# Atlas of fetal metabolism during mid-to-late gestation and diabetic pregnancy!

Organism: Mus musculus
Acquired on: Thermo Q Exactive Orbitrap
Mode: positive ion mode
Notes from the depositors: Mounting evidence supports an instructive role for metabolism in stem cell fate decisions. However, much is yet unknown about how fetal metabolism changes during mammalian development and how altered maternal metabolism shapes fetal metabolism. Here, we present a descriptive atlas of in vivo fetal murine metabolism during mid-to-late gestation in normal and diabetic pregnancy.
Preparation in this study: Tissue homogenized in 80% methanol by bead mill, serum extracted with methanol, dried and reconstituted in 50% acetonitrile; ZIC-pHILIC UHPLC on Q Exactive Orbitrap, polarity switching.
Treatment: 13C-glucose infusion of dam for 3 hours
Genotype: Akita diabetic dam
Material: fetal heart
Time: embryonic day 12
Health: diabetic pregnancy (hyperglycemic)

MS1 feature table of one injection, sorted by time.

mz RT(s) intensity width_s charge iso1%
209.0809 404 3.2e4 13 - -
302.1435 404 3.2e4 16 - -
309.1162 404 2.8e4 25 - -
326.0931 404 2.6e4 13 - -
298.0957 404 2.4e4 35 - -
190.0493 404 2.2e4 32 - -
227.0617 404 2.2e4 13 - -
259.1303 404 2.1e4 29 - -
182.0930 404 2.0e4 38 - -
218.1015 404 1.7e4 22 - -
485.1757 404 1.7e4 13 - -
193.0942 407 1.6e5 83 - -
120.0699 407 1.4e5 19 1 13
120.0793 407 1.4e5 25 - -
120.0602 407 1.2e5 16 - -
120.0522 407 8.8e4 16 - -
120.1003 407 8.8e4 19 - -
358.1960 407 7.7e4 22 - -
212.1768 407 5.6e4 16 - -
202.0676 407 5.6e4 19 - -
120.0831 407 5.3e4 19 - -
314.0835 407 5.2e4 19 - -
221.0416 407 5.1e4 19 - -
176.0913 407 5.1e4 29 - -
120.0588 407 4.8e4 22 - -
246.1804 407 4.4e4 19 - -
212.0655 407 4.2e4 35 - -
406.1304 407 4.2e4 22 - -
198.0425 407 4.1e4 16 - -
240.1167 407 3.6e4 19 - -
120.0726 407 3.6e4 16 - -
216.0859 407 2.4e4 22 - -
260.1709 407 2.3e4 19 - -
120.0560 407 2.3e4 19 - -
174.0757 407 2.1e4 19 - -
208.0883 407 2.1e4 16 - -
429.1696 407 2.0e4 13 - -
251.0536 407 2.0e4 25 - -
463.1934 407 2.0e4 16 - -
439.2090 407 1.9e4 22 - -
228.2315 407 1.8e4 29 - -
187.1072 407 1.8e4 22 - -
300.1281 407 1.7e4 13 - -
298.2729 407 1.7e4 25 - -
278.0179 407 1.7e4 13 - -
155.0422 407 1.7e4 13 - -
236.0724 410 1.6e5 19 - -
444.1496 410 1.3e5 16 - -
212.1277 410 1.2e5 28 - -
142.0471 410 1.2e5 16 - -
735.2323 410 1.2e5 22 1 46
249.0363 410 1.1e5 16 - -
312.1153 410 8.0e4 16 - -
234.0962 410 8.0e4 25 - -
237.0758 410 7.3e4 16 - -
219.0260 410 6.7e4 16 - -
245.0736 410 6.2e4 16 - -
330.1381 410 5.0e4 22 - -
414.1389 410 3.7e4 26 - -
237.1063 410 3.5e4 19 - -
235.0997 410 3.4e4 19 - -
274.1862 410 3.0e4 22 - -
362.1003 410 2.5e4 19 - -
345.1867 410 2.1e4 19 - -
226.0790 410 1.9e4 13 - -
174.1120 410 1.7e4 29 - -
135.0664 410 1.7e4 35 - -
212.3418 410 1.6e4 25 - -
212.0861 413 1.6e5 32 - -
212.0838 413 1.4e5 35 - -
120.0609 413 1.3e5 22 - -
120.0502 413 1.2e5 19 - -
120.0303 413 1.1e5 19 - -
210.0966 413 1.0e5 25 - -
401.2130 413 7.4e4 25 - -
223.0915 413 6.6e4 19 - -
219.0468 413 6.2e4 13 - -
231.0968 413 5.3e4 25 - -
474.1598 413 4.5e4 13 - -
245.1123 413 4.4e4 54 - -
181.0895 413 4.0e4 41 - -
189.0864 413 3.8e4 25 - -
231.1167 413 3.6e4 22 - -
346.1055 413 2.7e4 35 - -
317.1533 413 2.5e4 38 - -
119.9608 413 2.0e4 13 - -
232.1205 413 2.0e4 16 - -
150.1121 413 2.0e4 29 - -
219.0969 413 1.9e4 29 - -
186.1232 413 1.8e4 35 - -
332.1842 413 1.7e4 32 - -
398.0318 417 1.8e5 13 - -
198.0967 417 1.5e5 38 1 15
146.1648 417 1.3e5 67 - -
212.0591 417 1.2e5 48 - -
383.0852 417 8.6e4 25 - -
273.0172 417 7.5e4 19 - -
364.1159 417 7.0e4 25 - -
186.1062 417 6.3e4 35 - -
338.1810 417 6.3e4 19 - -
212.0807 417 6.0e4 35 - -
223.0805 417 5.4e4 19 - -
308.0897 417 5.2e4 58 - -
360.1485 417 4.6e4 16 - -
212.1363 417 4.5e4 41 - -
212.1111 417 4.3e4 32 - -
233.1122 417 4.0e4 22 - -
294.1171 417 2.9e4 22 - -
247.0752 417 2.6e4 13 - -
183.0963 417 2.4e4 25 - -
148.0600 417 2.2e4 51 - -
333.1481 417 2.1e4 16 - -
251.1231 417 1.9e4 13 - -
170.0571 420 1.8e5 25 - -
284.0790 420 8.5e4 16 - -
247.1391 420 7.5e4 19 - -
219.1332 420 6.1e4 16 - -
332.0910 420 5.9e4 35 - -
192.1589 420 4.6e4 28 - -
212.0525 420 4.0e4 42 - -
196.0599 420 3.8e4 16 - -
153.1382 420 2.8e4 16 - -
168.0683 420 2.5e4 35 - -
215.1021 420 2.5e4 29 - -
163.9773 420 2.5e4 16 - -
310.1312 423 1.6e5 22 - -
280.0909 423 1.4e5 28 - -
311.1345 423 1.3e5 22 - -
751.0920 423 1.1e5 15 - -
312.1381 423 9.7e4 22 - -
86.0604 423 7.3e4 38 - -
98.9824 423 6.0e4 19 - -
206.0662 423 2.3e4 35 - -
250.1494 423 2.2e4 13 - -
126.0255 426 1.8e5 19 - -
258.2185 426 1.7e5 28 - -
126.0592 426 1.4e5 19 - -
126.0040 426 1.1e5 15 - -
876.1057 426 8.8e4 12 - -
258.4381 426 7.7e4 19 - -
114.0549 426 3.8e4 22 - -
337.1084 426 3.4e4 34 - -
127.0188 429 1.2e5 28 - -
283.1090 429 1.1e5 19 - -
446.1572 429 1.1e5 22 1 35
469.1960 429 1.0e5 25 - -
361.0861 429 9.9e4 22 - -
110.0072 429 8.5e4 19 - -
174.0868 429 8.5e4 40 - -
257.0790 429 8.3e4 12 - -
452.1772 429 7.1e4 19 - -
71.0727 429 6.7e4 15 - -
520.0852 429 4.4e4 15 - -
246.0211 429 3.8e4 12 - -
258.0719 432 1.6e5 15 - -
258.0867 432 1.6e5 25 - -
258.1356 432 1.6e5 25 - -
258.1432 432 1.4e5 12 - -
88.0761 432 1.1e5 226 - -
257.7784 432 8.2e4 19 - -
126.0285 432 8.1e4 22 - -
593.1207 432 7.4e4 19 - -
633.1506 432 7.4e4 12 - -
86.0959 432 7.0e4 22 - -
515.2103 432 6.8e4 12 - -
131.0814 432 6.2e4 22 - -
90.0463 432 6.1e4 22 - -
508.1371 432 5.6e4 15 - -
126.0091 432 4.9e4 22 - -
132.0513 435 1.1e5 19 - -
90.0645 435 1.1e5 18 - -
468.1073 435 1.0e5 25 - -
258.1398 435 7.5e4 25 - -
125.9849 435 7.5e4 28 - -
965.1514 435 4.9e4 15 - -
84.0446 438 1.7e5 15 - -
126.0051 438 1.7e5 28 - -
87.0789 438 1.1e5 15 - -
90.0581 438 9.1e4 12 - -
90.0453 438 8.5e4 22 - -
272.0900 438 6.6e4 16 - -
90.0656 438 5.5e4 25 - -
90.0779 438 4.9e4 22 - -
72.0556 441 1.0e5 19 - -
258.0746 441 1.0e5 19 - -
405.2078 441 8.1e4 25 - -
735.0971 441 7.3e4 16 - -
91.0523 441 5.6e4 19 - -
115.0500 441 4.6e4 19 - -
485.0692 444 1.6e5 19 - -
272.0786 444 1.6e5 28 - -
147.0656 444 1.4e5 22 - -
258.1582 444 1.4e5 15 - -
147.0510 444 1.3e5 22 - -
610.0839 444 1.2e5 15 - -
136.0611 444 8.0e4 22 - -
360.0548 444 5.9e4 15 - -
278.0989 444 5.4e4 31 - -
508.1026 444 4.6e4 15 - -
130.0332 444 4.6e4 22 - -
